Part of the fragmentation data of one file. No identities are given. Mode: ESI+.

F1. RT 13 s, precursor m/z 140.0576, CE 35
52.019 1
53.027 1
58.030 4
69.993 7
81.022 38
81.071 1
82.025 2
95.061 1
95.086 1
98.072 3
99.032 7
99.056 2
122.048 1
140.058 100

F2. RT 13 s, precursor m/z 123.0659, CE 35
82.053 100
83.057 5

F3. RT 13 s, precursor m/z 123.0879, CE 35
82.053 100
83.057 5

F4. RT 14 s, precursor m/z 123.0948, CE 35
82.053 100
83.056 5

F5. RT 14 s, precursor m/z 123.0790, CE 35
82.053 100
83.057 6
123.080 2

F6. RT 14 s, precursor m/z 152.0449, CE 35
57.058 19
60.046 24
67.030 98
68.027 18
68.033 69
69.993 38
82.054 100
83.061 19
108.057 22
110.072 86
111.080 38
123.080 58
124.087 27
152.046 24

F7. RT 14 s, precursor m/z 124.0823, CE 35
82.053 100
83.057 6
84.056 4

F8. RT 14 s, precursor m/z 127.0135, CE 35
67.056 2
69.071 3
69.993 23
81.071 4
83.062 2
84.056 100
85.061 5
85.066 2
109.066 2
109.102 3
125.092 5

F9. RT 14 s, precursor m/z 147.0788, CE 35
67.030 100
105.045 3
147.079 5

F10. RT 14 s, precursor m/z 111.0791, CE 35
55.019 4
55.055 5
58.053 5
67.030 5
67.055 7
69.046 13
69.071 12
70.053 100
71.037 41
83.025 4
83.050 5
83.061 26
109.040 11
111.080 21

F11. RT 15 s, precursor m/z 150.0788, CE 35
67.030 100
68.033 4
108.056 2

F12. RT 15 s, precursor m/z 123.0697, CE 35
82.053 100
83.057 5

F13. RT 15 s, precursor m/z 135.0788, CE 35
54.035 2
67.030 3
67.042 3
68.038 3
68.051 2
83.025 3
84.033 12
93.045 100
94.053 80
95.056 4
95.061 12
96.056 3
108.069 3
135.079 73

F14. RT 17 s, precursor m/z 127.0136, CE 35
69.071 3
69.993 24
71.050 2
81.071 4
84.056 100
85.054 2
85.060 4
85.066 3
109.102 4
125.084 2
125.092 5

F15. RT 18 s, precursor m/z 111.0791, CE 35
55.019 5
55.055 6
58.054 6
67.030 6
67.055 7
69.046 11
69.071 13
70.053 100
71.037 42
83.025 5
83.061 30
95.061 5
109.040 12
111.080 22

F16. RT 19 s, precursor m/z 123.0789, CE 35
82.053 100
83.057 5
123.080 2

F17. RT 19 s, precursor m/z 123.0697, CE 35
82.053 100
83.057 5

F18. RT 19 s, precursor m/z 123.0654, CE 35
82.053 100
83.057 5

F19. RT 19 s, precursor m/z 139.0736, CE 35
52.019 3
58.030 14
69.993 16
81.022 100
81.071 3
82.025 2
95.061 5
95.086 2
98.048 5
98.072 3
99.032 20
99.056 8
122.048 3
137.082 4

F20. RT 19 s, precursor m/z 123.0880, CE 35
82.053 100
83.057 6

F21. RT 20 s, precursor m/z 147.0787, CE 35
67.030 100
105.045 3
147.079 6

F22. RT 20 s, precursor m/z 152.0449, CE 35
60.045 22
67.030 95
68.028 15
68.033 64
69.993 37
81.046 14
82.053 100
83.061 19
108.057 21
110.072 87
111.080 37
123.079 64
124.088 20
152.047 27

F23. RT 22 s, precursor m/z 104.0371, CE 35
52.019 5
53.003 6
53.998 13
54.035 7
55.019 38
63.011 70
64.019 100
65.027 9
66.035 4
77.015 4
77.027 12
79.031 6
81.022 19
104.037 41

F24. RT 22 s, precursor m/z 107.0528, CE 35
56.050 2
64.019 2
65.027 2
66.035 100
67.030 25
67.038 5
79.055 3
80.050 5

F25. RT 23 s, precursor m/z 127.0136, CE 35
57.035 3
67.056 4
69.071 4
69.993 34
81.071 5
83.062 3
84.056 100
85.061 5
85.066 5
109.103 5
125.083 3
125.092 6

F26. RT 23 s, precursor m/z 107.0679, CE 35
56.050 3
66.035 100
67.030 25
67.038 5
79.055 3
80.050 3

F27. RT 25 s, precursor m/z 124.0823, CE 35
82.053 100
83.057 6
84.057 2

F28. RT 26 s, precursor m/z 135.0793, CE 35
54.035 3
67.030 5
68.038 3
82.054 4
83.025 3
84.033 12
92.034 4
93.045 99
94.053 100
95.057 4
95.061 15
96.057 5
133.064 4
135.079 85

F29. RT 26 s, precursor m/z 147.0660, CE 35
67.030 100
105.045 4
107.061 3

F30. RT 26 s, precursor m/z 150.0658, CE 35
67.030 100
68.033 4
108.056 3

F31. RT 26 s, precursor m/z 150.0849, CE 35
67.030 100
68.033 4
108.056 2

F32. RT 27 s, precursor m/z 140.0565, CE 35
52.019 1
53.027 1
58.030 3
69.993 6
81.022 49
82.025 2
95.087 1
98.072 2
99.032 8
99.056 1
122.048 1
140.058 100

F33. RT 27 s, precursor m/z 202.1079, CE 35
93.046 4
120.057 7
161.082 100
162.088 11
179.093 41
202.108 17

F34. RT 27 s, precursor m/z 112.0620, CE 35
55.019 5
58.053 5
67.055 5
69.046 11
69.071 6
70.053 100
71.037 43
83.061 28
93.045 4
95.061 5
95.086 4
97.040 5
110.072 38
112.064 47

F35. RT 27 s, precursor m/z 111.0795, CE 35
55.019 4
58.053 3
67.030 3
67.055 3
69.046 10
69.071 5
70.030 3
70.053 100
71.037 46
83.025 3
83.061 16
93.045 4
109.040 9
111.080 15

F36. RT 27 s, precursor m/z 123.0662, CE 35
82.053 100
83.057 5

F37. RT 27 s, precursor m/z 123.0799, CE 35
82.053 100
83.057 5
123.079 2

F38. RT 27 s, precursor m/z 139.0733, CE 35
53.027 4
58.030 17
68.051 3
69.993 20
81.022 100
81.071 3
95.062 6
95.087 3
98.048 5
98.072 5
99.032 23
99.056 14
137.084 4
139.077 3

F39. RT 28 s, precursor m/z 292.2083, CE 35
109.045 50
123.025 11
168.177 18
292.207 100

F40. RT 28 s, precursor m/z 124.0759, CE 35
82.053 100
83.057 5
84.056 3

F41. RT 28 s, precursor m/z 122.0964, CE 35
56.966 3
79.019 12
88.024 12
122.097 100

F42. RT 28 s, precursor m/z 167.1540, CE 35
56.966 3
84.960 100
102.971 15
120.981 3
125.986 3
142.967 4
143.997 3
167.154 27

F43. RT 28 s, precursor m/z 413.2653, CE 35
88.077 15
413.267 100

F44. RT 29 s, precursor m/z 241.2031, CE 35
58.066 100
59.050 3
59.070 5
81.071 23
84.082 9
89.060 19
95.087 8
103.039 24
123.118 32
133.088 8
140.145 8
195.126 8
226.085 12
241.203 32

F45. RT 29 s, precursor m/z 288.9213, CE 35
90.978 100
220.937 15

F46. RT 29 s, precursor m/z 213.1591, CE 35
83.087 10
84.960 55
88.076 100
88.953 48
95.087 7
102.971 8
106.965 10
114.057 10
128.952 7
129.981 8
131.083 7
143.999 14
147.992 11
213.160 39

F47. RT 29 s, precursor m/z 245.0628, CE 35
90.978 30
115.040 13
245.063 100

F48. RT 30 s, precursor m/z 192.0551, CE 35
82.015 6
86.994 8
100.025 15
105.004 7
110.009 14
128.019 100
129.022 16
130.018 11
146.030 23
146.032 21
151.037 5
159.117 5
166.981 5
169.042 8

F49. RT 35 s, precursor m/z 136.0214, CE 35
59.050 9
67.055 3
71.030 10
73.066 32
80.036 3
81.071 4
89.061 7
91.055 15
93.071 3
95.087 3
128.952 5
134.098 3
136.022 100

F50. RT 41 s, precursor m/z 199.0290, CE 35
74.097 27
78.998 10
97.008 21
100.076 10
106.992 55
125.003 100
128.951 7
146.962 5
158.003 41
158.005 24
174.985 10
174.988 4
176.013 25
176.016 14

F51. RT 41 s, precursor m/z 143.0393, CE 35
56.966 4
59.061 7
62.930 14
70.014 4
78.998 3
79.019 19
84.960 24
88.024 21
97.008 8
102.014 3
102.971 5
103.957 7
120.024 42
121.966 100

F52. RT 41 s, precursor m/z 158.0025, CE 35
56.966 13
58.066 12
72.045 12
78.998 14
90.977 15
95.086 20
97.008 41
97.066 10
106.992 38
111.082 8
111.092 13
125.003 100
128.109 19
140.107 11

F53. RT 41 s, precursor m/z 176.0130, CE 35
78.999 8
97.008 27
106.992 51
125.003 100
134.005 4
148.020 3
149.023 12
152.016 4
158.003 27
176.013 18

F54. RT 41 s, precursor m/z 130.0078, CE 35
69.071 32
71.050 24
72.046 34
73.066 78
83.087 25
85.066 21
86.098 27
87.005 31
88.076 100
89.061 35
89.072 31
97.008 99
112.077 41
120.025 27

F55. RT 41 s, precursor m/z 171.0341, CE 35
72.045 49
78.998 17
83.086 16
88.953 23
89.072 67
97.008 80
120.024 38
128.019 35
129.022 11
130.009 57
130.018 15
146.031 10
148.018 100
148.020 76

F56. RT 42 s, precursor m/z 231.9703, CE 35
132.903 68
173.083 12
185.123 27
186.130 25
187.115 22
208.955 94
208.958 44
214.159 100
215.165 12
217.110 24
226.969 25

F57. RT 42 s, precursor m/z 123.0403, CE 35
56.966 37
70.014 14
79.019 100
79.056 7
80.051 7
81.071 20
83.062 10
88.024 100
89.061 8
95.087 11
96.046 11
97.029 13
100.026 12
106.066 32

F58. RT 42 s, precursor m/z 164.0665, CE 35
57.071 12
59.050 20
73.066 15
82.015 22
84.960 30
87.045 16
89.061 19
100.025 100
101.026 17
102.023 13
103.077 10
118.035 55
123.082 13
148.077 12

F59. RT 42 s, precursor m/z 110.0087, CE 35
55.055 23
67.056 72
70.066 38
81.071 23
108.081 100

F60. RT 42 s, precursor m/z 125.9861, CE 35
55.056 9
71.014 9
79.056 13
81.071 61
84.960 88
85.030 10
85.066 10
99.082 13
102.972 19
106.067 14
109.066 17
124.041 15
124.078 28
124.088 100

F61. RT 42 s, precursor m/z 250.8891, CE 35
59.050 100
84.961 44
98.985 44
101.061 35
117.092 12
143.998 12
187.029 11
208.958 34
222.964 24

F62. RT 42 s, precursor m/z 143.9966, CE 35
56.966 3
59.061 3
62.930 15
70.014 3
79.019 18
81.071 2
84.960 20
88.024 14
97.008 7
102.014 3
102.971 4
103.957 7
120.024 32
121.966 100

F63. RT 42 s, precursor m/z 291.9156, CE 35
250.895 100

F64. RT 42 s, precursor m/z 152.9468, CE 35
86.994 17
89.060 44
95.051 15
100.025 49
102.023 17
105.004 32
113.965 18
118.036 23
128.019 100
129.022 27
130.018 32
146.030 34
146.032 28
151.088 14

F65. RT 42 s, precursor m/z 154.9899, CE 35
56.966 30
58.066 18
72.938 59
84.082 18
90.948 38
93.071 18
102.023 24
107.002 14
109.102 27
111.092 100
113.964 96
130.017 57
131.974 79
148.029 15

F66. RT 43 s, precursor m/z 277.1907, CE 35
57.071 8
70.066 36
72.082 16
135.046 17
137.060 26
149.023 79
206.118 100
207.121 15
277.191 30

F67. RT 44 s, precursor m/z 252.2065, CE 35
59.050 4
84.081 100
84.961 3
85.086 5
98.986 5
101.061 2
169.136 3
252.207 7

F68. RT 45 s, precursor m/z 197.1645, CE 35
73.030 14
74.097 100
84.082 60
89.061 16
95.087 13
100.077 36
106.994 20
113.965 19
121.103 13
125.003 36
128.021 13
131.975 11
158.005 13
197.165 27

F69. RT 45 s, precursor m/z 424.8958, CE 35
90.978 100
220.938 42
288.923 14
288.926 27

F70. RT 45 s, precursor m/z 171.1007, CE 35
55.055 8
72.045 71
83.086 20
84.081 11
88.953 16
89.072 100
97.009 7
109.102 11
111.082 7
125.097 7
128.020 15
148.978 11
153.092 12
171.101 12

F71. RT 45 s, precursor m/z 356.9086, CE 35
90.977 100
92.116 5
220.935 39
220.937 12
288.922 32
288.927 22

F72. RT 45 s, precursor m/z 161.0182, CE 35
72.046 35
72.082 22
84.960 96
90.977 100
95.087 30
102.972 19
143.998 8
159.102 8
161.021 25

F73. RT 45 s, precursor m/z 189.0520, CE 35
59.050 7
88.954 5
121.968 5
122.962 24
124.960 16
149.024 50
153.091 12
153.093 16
164.983 100
166.981 66
171.104 7
187.094 7
187.097 8
189.054 7

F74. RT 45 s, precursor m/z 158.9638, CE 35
72.046 6
72.082 7
90.977 100
95.086 10
97.066 5
99.093 3
102.093 4
106.993 2
111.082 3
113.965 3
114.057 3
125.004 6
139.077 3
157.085 7

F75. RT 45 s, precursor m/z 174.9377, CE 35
70.066 10
95.087 6
106.993 18
109.102 11
113.073 13
125.003 34
139.077 13
149.025 20
158.005 11
159.079 15
173.079 100

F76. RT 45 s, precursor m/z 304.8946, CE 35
58.066 39
72.081 76
90.978 100
92.117 23
111.118 36
182.903 55
182.905 52

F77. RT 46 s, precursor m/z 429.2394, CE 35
90.978 100
91.059 65

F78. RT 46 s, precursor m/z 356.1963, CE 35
72.082 100
90.973 5
90.977 21
220.938 10
234.136 24
288.926 10

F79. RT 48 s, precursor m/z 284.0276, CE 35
70.066 42
72.082 7
134.038 5
153.056 4
184.960 6
186.960 4
198.978 4
204.102 15
212.955 7
214.955 5
214.974 6
230.965 19
232.963 13
284.028 100

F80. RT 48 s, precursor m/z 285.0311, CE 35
70.066 100
72.082 21
134.036 17
184.963 11
186.961 16
200.974 15
204.102 35
212.958 12
214.955 18
214.973 9
216.968 15
230.966 29
232.963 39
285.032 27

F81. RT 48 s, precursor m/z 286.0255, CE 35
70.066 40
72.082 6
98.986 5
106.043 5
134.038 8
158.965 6
186.960 11
204.102 15
214.952 11
216.971 9
230.966 9
232.963 22
284.029 33
286.026 100

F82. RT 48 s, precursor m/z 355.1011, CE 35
70.066 30
72.082 15
90.978 5
204.105 8
214.973 6
216.971 3
230.966 9
232.966 5
284.000 4
284.028 100
285.031 17
286.026 88

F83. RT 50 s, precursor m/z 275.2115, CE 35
186.128 100
212.147 41

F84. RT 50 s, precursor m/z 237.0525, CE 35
163.017 9
192.083 15
194.096 59
195.101 8
237.052 100

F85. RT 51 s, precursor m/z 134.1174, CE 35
59.050 15
71.030 10
72.082 9
73.066 52
86.097 75
87.046 10
89.061 10
91.056 10
132.103 5
134.118 100

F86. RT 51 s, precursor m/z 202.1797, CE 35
62.061 20
81.071 4
85.066 6
95.087 3
102.092 56
107.086 8
109.066 4
121.103 4
123.118 4
149.097 8
161.030 5
167.107 19
185.118 4
202.180 100

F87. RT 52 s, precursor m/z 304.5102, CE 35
72.082 100
90.978 29
111.118 44

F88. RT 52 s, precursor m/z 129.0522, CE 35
57.071 19
69.071 19
71.050 10
72.045 29
74.098 22
83.087 17
85.066 17
86.098 24
87.005 37
88.076 100
89.061 35
89.072 28
112.077 29
129.052 58

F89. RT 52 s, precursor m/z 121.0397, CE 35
56.966 7
70.014 6
79.019 29
88.024 26
93.046 24
97.030 3
121.040 100

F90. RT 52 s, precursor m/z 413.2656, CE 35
413.267 100
413.273 29

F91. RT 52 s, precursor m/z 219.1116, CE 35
58.066 100
90.977 11
148.041 5
148.077 3
176.071 69
217.109 5
219.113 14
